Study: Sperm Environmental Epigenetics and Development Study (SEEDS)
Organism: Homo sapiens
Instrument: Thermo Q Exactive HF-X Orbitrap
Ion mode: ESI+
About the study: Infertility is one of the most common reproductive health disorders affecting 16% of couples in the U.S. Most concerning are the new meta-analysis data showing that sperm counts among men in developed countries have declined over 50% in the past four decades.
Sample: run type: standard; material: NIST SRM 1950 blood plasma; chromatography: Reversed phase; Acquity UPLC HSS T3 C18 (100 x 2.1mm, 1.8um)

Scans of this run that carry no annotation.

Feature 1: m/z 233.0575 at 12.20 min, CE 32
m=56.965 i=57, m=84.960 i=193, m=99.081 i=85, m=100.991 i=91, m=155.038 i=262, m=173.049 i=757, m=183.034 i=57, m=187.002 i=62, m=189.017 i=109, m=191.059 i=158, m=201.045 i=1000, m=205.012 i=164, m=219.028 i=276, m=219.062 i=58

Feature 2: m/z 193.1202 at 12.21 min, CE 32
m=72.937 i=213, m=84.960 i=1000, m=90.948 i=99, m=115.007 i=156, m=116.963 i=221, m=132.958 i=346, m=133.017 i=308, m=146.968 i=230, m=160.953 i=162, m=161.012 i=932, m=164.979 i=114, m=178.966 i=115, m=179.023 i=341, m=193.124 i=119

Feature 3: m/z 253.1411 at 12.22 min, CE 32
m=72.937 i=100, m=84.960 i=746, m=98.984 i=260, m=144.996 i=93, m=163.006 i=100, m=175.007 i=243, m=178.978 i=111, m=206.926 i=150, m=220.937 i=100, m=221.153 i=403, m=224.932 i=99, m=238.945 i=359, m=239.035 i=261, m=253.140 i=1000

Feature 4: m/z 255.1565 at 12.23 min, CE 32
m=80.948 i=198, m=84.960 i=1000, m=139.073 i=305, m=195.000 i=164, m=196.921 i=304, m=208.979 i=262, m=213.011 i=416, m=222.991 i=423, m=223.065 i=277, m=225.045 i=231, m=226.988 i=209, m=227.025 i=243, m=240.939 i=360, m=241.041 i=680

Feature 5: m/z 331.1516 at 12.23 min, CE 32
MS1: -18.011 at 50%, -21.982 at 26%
m=54.085 i=73, m=80.948 i=83, m=98.984 i=266, m=179.948 i=84, m=255.106 i=93, m=259.122 i=92, m=284.111 i=223, m=285.101 i=88, m=299.142 i=566, m=304.141 i=85, m=331.150 i=1000

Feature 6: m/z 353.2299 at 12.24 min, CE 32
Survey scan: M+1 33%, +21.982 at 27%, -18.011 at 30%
m=163.975 i=33, m=185.114 i=67, m=214.936 i=32, m=320.897 i=38, m=321.132 i=53, m=353.233 i=1000

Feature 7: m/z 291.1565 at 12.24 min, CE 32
m=84.959 i=38, m=176.049 i=21, m=176.081 i=270, m=202.872 i=22, m=208.883 i=36, m=218.867 i=139, m=219.869 i=25, m=220.881 i=53, m=231.090 i=30, m=261.895 i=19, m=262.828 i=20, m=276.941 i=28, m=277.919 i=20, m=291.155 i=1000

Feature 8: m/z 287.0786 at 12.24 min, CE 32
m=51.940 i=175, m=84.960 i=1000, m=202.875 i=344, m=218.868 i=376, m=220.883 i=927, m=227.096 i=345, m=240.873 i=335, m=241.075 i=389, m=245.112 i=201, m=255.095 i=191, m=258.881 i=494, m=273.114 i=217

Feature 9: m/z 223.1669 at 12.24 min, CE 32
m=56.965 i=61, m=73.047 i=90, m=84.960 i=209, m=149.023 i=130, m=149.960 i=55, m=164.991 i=68, m=173.049 i=178, m=191.004 i=79, m=191.103 i=89, m=205.159 i=56, m=207.032 i=764, m=209.014 i=478, m=213.012 i=118, m=223.168 i=1000

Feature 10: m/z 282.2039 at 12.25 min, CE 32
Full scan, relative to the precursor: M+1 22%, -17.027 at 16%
m=84.959 i=25, m=223.063 i=24, m=243.125 i=25, m=250.178 i=1000, m=269.106 i=47, m=282.206 i=710

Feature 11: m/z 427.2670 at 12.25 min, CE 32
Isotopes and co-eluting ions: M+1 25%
m=427.267 i=1000

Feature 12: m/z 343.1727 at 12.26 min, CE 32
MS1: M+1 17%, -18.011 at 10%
m=82.096 i=6, m=141.089 i=9, m=199.093 i=22, m=243.083 i=38, m=267.157 i=10, m=287.114 i=8, m=296.979 i=7, m=297.875 i=11, m=301.900 i=9, m=302.930 i=9, m=315.887 i=13, m=343.173 i=1000

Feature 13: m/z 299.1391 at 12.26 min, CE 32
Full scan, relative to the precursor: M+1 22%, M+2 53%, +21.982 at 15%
m=84.960 i=28, m=212.131 i=39, m=225.101 i=42, m=239.115 i=50, m=240.123 i=56, m=254.846 i=29, m=255.859 i=36, m=271.141 i=60, m=271.858 i=27, m=281.051 i=27, m=283.041 i=26, m=285.030 i=37, m=285.861 i=39, m=299.136 i=1000

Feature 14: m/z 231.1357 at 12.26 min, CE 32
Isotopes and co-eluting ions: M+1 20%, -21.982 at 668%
m=62.060 i=202, m=84.960 i=545, m=105.034 i=185, m=174.899 i=153, m=184.948 i=162, m=185.006 i=223, m=185.097 i=584, m=187.012 i=149, m=199.022 i=392, m=201.025 i=148, m=203.018 i=231, m=213.240 i=208, m=217.034 i=923, m=231.139 i=1000

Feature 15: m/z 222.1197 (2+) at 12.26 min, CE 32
m=84.960 i=54, m=131.002 i=38, m=144.304 i=23, m=149.962 i=33, m=158.059 i=21, m=175.978 i=24, m=194.113 i=24, m=207.033 i=63, m=209.014 i=27, m=213.113 i=34, m=224.991 i=30, m=225.043 i=1000, m=227.024 i=91, m=357.724 i=24

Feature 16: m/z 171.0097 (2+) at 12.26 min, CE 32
m=72.045 i=99, m=74.931 i=108, m=78.931 i=62, m=89.071 i=170, m=95.933 i=136, m=106.958 i=83, m=108.941 i=471, m=110.957 i=532, m=114.970 i=55, m=128.986 i=80, m=155.002 i=57, m=156.964 i=90, m=157.018 i=1000, m=158.018 i=56

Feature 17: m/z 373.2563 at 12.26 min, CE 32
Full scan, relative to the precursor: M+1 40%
m=82.651 i=924, m=93.292 i=914, m=112.336 i=951, m=115.437 i=932, m=152.827 i=945, m=243.831 i=1000

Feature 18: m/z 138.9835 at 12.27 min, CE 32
m=52.329 i=1000, m=58.710 i=937, m=61.699 i=932, m=62.105 i=797, m=74.931 i=920, m=118.543 i=999

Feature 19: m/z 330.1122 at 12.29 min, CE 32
m=84.960 i=489, m=98.984 i=1000, m=177.131 i=296, m=249.020 i=324, m=254.099 i=382, m=289.082 i=317

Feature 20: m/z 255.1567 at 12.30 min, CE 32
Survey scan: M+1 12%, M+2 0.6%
m=60.058 i=5, m=84.960 i=25, m=139.074 i=8, m=190.967 i=7, m=195.000 i=6, m=196.920 i=8, m=208.980 i=10, m=222.995 i=13, m=240.941 i=6, m=241.040 i=9, m=255.157 i=1000

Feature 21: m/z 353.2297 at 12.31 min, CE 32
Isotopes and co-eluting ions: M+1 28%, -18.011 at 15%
m=76.874 i=27, m=80.948 i=44, m=353.234 i=1000

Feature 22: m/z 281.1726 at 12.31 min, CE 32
m=80.948 i=148, m=84.959 i=341, m=165.089 i=182, m=180.889 i=191, m=190.872 i=154, m=197.890 i=137, m=208.883 i=335, m=225.888 i=141, m=226.892 i=241, m=252.886 i=193, m=253.882 i=176, m=265.019 i=154, m=267.001 i=165, m=281.172 i=1000

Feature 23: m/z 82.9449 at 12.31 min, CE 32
m=55.055 i=1000, m=56.050 i=401

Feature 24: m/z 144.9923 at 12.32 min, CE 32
m=84.960 i=1000, m=98.987 i=82, m=100.959 i=35, m=102.971 i=100, m=116.998 i=42, m=117.071 i=24

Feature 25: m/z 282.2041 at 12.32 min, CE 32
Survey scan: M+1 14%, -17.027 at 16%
m=84.960 i=34, m=250.178 i=1000, m=253.881 i=36, m=282.207 i=640

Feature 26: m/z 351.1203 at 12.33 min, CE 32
m=91.054 i=12, m=139.016 i=14, m=201.865 i=13, m=202.875 i=54, m=203.877 i=13, m=218.868 i=80, m=220.884 i=58, m=258.863 i=18, m=272.983 i=33, m=274.980 i=58, m=304.943 i=59, m=322.960 i=72, m=336.928 i=20, m=351.120 i=1000

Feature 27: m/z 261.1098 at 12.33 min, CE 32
m=84.960 i=618, m=135.014 i=1000, m=153.025 i=637, m=169.927 i=294, m=185.929 i=330, m=186.928 i=290, m=201.044 i=495, m=201.083 i=265, m=203.940 i=411, m=204.940 i=424, m=214.962 i=582, m=219.092 i=611, m=232.973 i=471, m=247.051 i=320

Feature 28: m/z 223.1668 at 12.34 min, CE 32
m=73.048 i=85, m=84.960 i=350, m=91.056 i=60, m=149.024 i=106, m=149.961 i=62, m=164.987 i=76, m=173.048 i=208, m=191.001 i=79, m=191.104 i=106, m=195.000 i=76, m=207.032 i=1000, m=209.013 i=515, m=213.010 i=170, m=223.169 i=710

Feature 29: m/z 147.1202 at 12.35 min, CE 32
m=56.943 i=276, m=72.937 i=642, m=84.960 i=253, m=88.953 i=259, m=90.948 i=386, m=91.055 i=247, m=100.954 i=246, m=102.948 i=357, m=104.963 i=405, m=105.072 i=1000, m=116.964 i=374, m=119.086 i=616, m=132.959 i=650

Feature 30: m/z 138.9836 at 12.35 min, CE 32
m=68.145 i=1000, m=96.292 i=927, m=97.178 i=899

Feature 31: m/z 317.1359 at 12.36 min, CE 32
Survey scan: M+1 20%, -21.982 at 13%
m=80.947 i=9, m=84.959 i=14, m=99.079 i=18, m=161.012 i=11, m=173.012 i=9, m=173.049 i=14, m=201.043 i=17, m=218.888 i=11, m=219.090 i=11, m=271.119 i=36, m=285.133 i=8, m=287.017 i=11, m=289.135 i=10, m=317.134 i=1000

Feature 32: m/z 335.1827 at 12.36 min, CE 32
m=80.947 i=136, m=104.993 i=1000, m=145.024 i=625, m=181.001 i=885, m=182.998 i=351, m=199.010 i=226, m=221.031 i=185, m=239.944 i=123, m=257.008 i=476, m=259.008 i=622, m=298.913 i=140

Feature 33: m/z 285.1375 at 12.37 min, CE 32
m=57.070 i=46, m=84.960 i=201, m=126.989 i=30, m=144.998 i=272, m=176.963 i=57, m=194.972 i=32, m=212.941 i=41, m=230.948 i=96, m=238.872 i=63, m=240.231 i=160, m=248.961 i=31, m=253.107 i=175, m=256.882 i=58, m=271.112 i=1000

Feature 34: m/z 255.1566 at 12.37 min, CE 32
m=84.960 i=223, m=98.984 i=1000, m=100.989 i=52, m=139.074 i=56, m=164.991 i=47, m=176.989 i=104, m=196.921 i=65, m=208.979 i=66, m=213.008 i=74, m=222.995 i=91, m=227.025 i=52, m=240.939 i=52, m=241.048 i=71, m=255.158 i=668

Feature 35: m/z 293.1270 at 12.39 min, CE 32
m=84.960 i=185, m=98.985 i=95, m=183.072 i=160, m=201.080 i=408, m=202.873 i=104, m=218.869 i=110, m=219.090 i=1000, m=220.883 i=224, m=229.076 i=111, m=237.103 i=189, m=247.086 i=371, m=248.899 i=162, m=264.826 i=96, m=265.095 i=79

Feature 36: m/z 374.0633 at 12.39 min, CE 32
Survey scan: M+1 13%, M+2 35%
m=146.821 i=999, m=226.914 i=921, m=266.872 i=1000

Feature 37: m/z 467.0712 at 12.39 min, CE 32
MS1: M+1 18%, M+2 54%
m=54.086 i=157, m=58.580 i=159, m=181.335 i=176, m=228.913 i=209, m=242.932 i=215, m=350.985 i=1000

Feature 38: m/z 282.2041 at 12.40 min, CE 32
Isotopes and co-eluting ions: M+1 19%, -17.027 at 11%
m=84.959 i=34, m=250.178 i=1000, m=250.237 i=44, m=253.881 i=45, m=267.953 i=22, m=282.207 i=729

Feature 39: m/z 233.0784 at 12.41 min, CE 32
m=56.965 i=60, m=84.960 i=188, m=99.080 i=91, m=100.991 i=88, m=155.038 i=260, m=173.049 i=750, m=183.034 i=68, m=187.001 i=66, m=189.016 i=104, m=191.059 i=145, m=201.045 i=1000, m=205.012 i=167, m=219.029 i=288, m=233.077 i=85

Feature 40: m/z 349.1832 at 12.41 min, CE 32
m=139.016 i=287, m=196.973 i=68, m=215.025 i=71, m=272.982 i=1000, m=333.908 i=34, m=349.184 i=151

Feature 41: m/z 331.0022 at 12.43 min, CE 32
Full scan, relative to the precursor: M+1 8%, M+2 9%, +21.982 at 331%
m=98.984 i=1000, m=100.989 i=28, m=174.992 i=83, m=176.990 i=175, m=252.997 i=36

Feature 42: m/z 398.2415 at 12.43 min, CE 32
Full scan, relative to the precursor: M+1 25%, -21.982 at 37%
m=397.991 i=7, m=398.241 i=1000, m=398.431 i=7, m=398.485 i=7

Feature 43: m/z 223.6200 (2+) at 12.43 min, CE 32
m=57.070 i=28, m=187.592 i=25, m=200.094 i=20, m=207.033 i=52, m=207.607 i=912, m=208.108 i=184, m=209.013 i=23, m=216.612 i=1000, m=217.114 i=196, m=223.620 i=128, m=226.044 i=123, m=227.023 i=63, m=348.158 i=29

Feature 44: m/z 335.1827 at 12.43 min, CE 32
m=104.992 i=1000, m=145.026 i=703, m=181.001 i=876, m=215.917 i=463, m=219.997 i=581, m=259.008 i=835, m=259.124 i=430, m=303.139 i=495, m=305.131 i=419, m=320.924 i=523

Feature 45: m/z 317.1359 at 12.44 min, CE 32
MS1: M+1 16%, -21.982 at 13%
m=75.962 i=371, m=80.947 i=373, m=82.924 i=397, m=84.959 i=1000, m=166.956 i=345, m=173.050 i=473, m=200.879 i=430, m=201.044 i=776, m=216.873 i=466, m=218.892 i=566, m=271.117 i=516, m=285.142 i=520, m=302.948 i=786

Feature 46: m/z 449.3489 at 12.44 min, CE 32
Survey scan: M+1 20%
m=74.097 i=1000, m=376.260 i=87, m=414.203 i=34, m=449.354 i=48

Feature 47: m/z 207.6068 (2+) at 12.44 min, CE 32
m=84.960 i=555, m=90.948 i=394, m=99.080 i=488, m=128.956 i=374, m=146.967 i=733, m=146.996 i=536, m=157.966 i=460, m=160.948 i=355, m=175.988 i=509, m=178.958 i=872, m=192.971 i=951, m=193.967 i=419, m=207.607 i=739, m=216.611 i=1000

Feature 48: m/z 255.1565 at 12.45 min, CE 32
m=57.070 i=138, m=80.948 i=145, m=84.960 i=722, m=98.984 i=631, m=195.000 i=153, m=196.920 i=262, m=208.981 i=218, m=213.011 i=307, m=222.994 i=360, m=226.987 i=141, m=240.938 i=243, m=241.006 i=231, m=241.043 i=146, m=255.160 i=1000

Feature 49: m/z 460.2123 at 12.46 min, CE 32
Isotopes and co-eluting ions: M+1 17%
m=414.207 i=1000, m=432.217 i=375, m=446.232 i=31, m=460.210 i=76

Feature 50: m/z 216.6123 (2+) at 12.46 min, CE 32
m=72.937 i=113, m=99.081 i=1000, m=161.097 i=124, m=174.931 i=126, m=185.065 i=122, m=186.969 i=267, m=188.024 i=197, m=188.966 i=177, m=189.019 i=800, m=202.962 i=517, m=207.606 i=270, m=209.125 i=234, m=209.623 i=152, m=216.612 i=270

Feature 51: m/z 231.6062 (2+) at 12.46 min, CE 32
m=57.070 i=334, m=58.065 i=77, m=143.070 i=147, m=199.023 i=86, m=215.094 i=298, m=215.593 i=754, m=216.096 i=132, m=217.034 i=134, m=224.100 i=318, m=224.599 i=1000, m=225.100 i=201, m=231.607 i=231, m=377.116 i=78, m=378.111 i=241

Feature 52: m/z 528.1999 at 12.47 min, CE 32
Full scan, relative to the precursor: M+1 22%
m=398.239 i=40, m=414.206 i=1000, m=432.216 i=333, m=434.213 i=205, m=446.227 i=24, m=528.199 i=262

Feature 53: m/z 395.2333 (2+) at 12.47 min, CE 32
m=80.948 i=19, m=207.610 i=34, m=216.613 i=22, m=275.177 i=21, m=302.185 i=55, m=315.119 i=16, m=377.263 i=16, m=378.265 i=67, m=387.732 i=13, m=395.230 i=1000, m=414.210 i=92, m=415.216 i=13, m=429.129 i=11, m=432.222 i=25

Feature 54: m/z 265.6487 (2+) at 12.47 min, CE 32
m=84.960 i=88, m=202.984 i=75, m=207.607 i=812, m=208.107 i=195, m=216.612 i=1000, m=217.115 i=189, m=219.900 i=102, m=220.994 i=115, m=223.620 i=127, m=227.951 i=72, m=237.910 i=202, m=251.006 i=70, m=251.922 i=78, m=265.649 i=110

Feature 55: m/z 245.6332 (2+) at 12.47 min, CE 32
m=81.070 i=139, m=142.159 i=503, m=183.912 i=1000, m=185.927 i=136, m=199.943 i=368, m=200.147 i=256, m=201.923 i=238, m=203.938 i=137, m=207.607 i=379, m=213.959 i=378, m=216.612 i=434, m=217.954 i=488, m=229.126 i=683, m=231.970 i=266

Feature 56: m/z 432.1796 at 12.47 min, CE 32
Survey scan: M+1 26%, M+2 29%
m=80.948 i=20, m=414.201 i=29, m=417.160 i=26, m=432.179 i=1000

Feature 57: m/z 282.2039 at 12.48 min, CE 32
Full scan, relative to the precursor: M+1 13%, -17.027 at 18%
m=80.947 i=24, m=84.959 i=42, m=180.887 i=22, m=250.178 i=1000, m=250.237 i=44, m=253.881 i=67, m=282.208 i=757

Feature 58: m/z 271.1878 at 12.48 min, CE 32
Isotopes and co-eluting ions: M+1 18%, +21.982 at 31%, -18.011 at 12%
m=80.948 i=7, m=84.960 i=25, m=211.937 i=9, m=212.903 i=7, m=218.885 i=6, m=224.897 i=8, m=224.954 i=7, m=257.041 i=21, m=257.105 i=11, m=271.188 i=1000

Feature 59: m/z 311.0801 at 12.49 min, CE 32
m=55.055 i=294, m=56.965 i=253, m=80.948 i=254, m=84.960 i=422, m=110.975 i=774, m=128.986 i=644, m=146.997 i=268, m=201.009 i=247, m=208.883 i=270, m=225.044 i=288, m=265.076 i=335, m=296.915 i=296, m=297.103 i=658, m=311.082 i=1000

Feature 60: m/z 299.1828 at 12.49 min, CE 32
m=84.960 i=9, m=254.847 i=6, m=255.861 i=13, m=272.856 i=9, m=273.868 i=6, m=281.051 i=9, m=283.042 i=7, m=285.031 i=11, m=285.862 i=11, m=299.183 i=1000
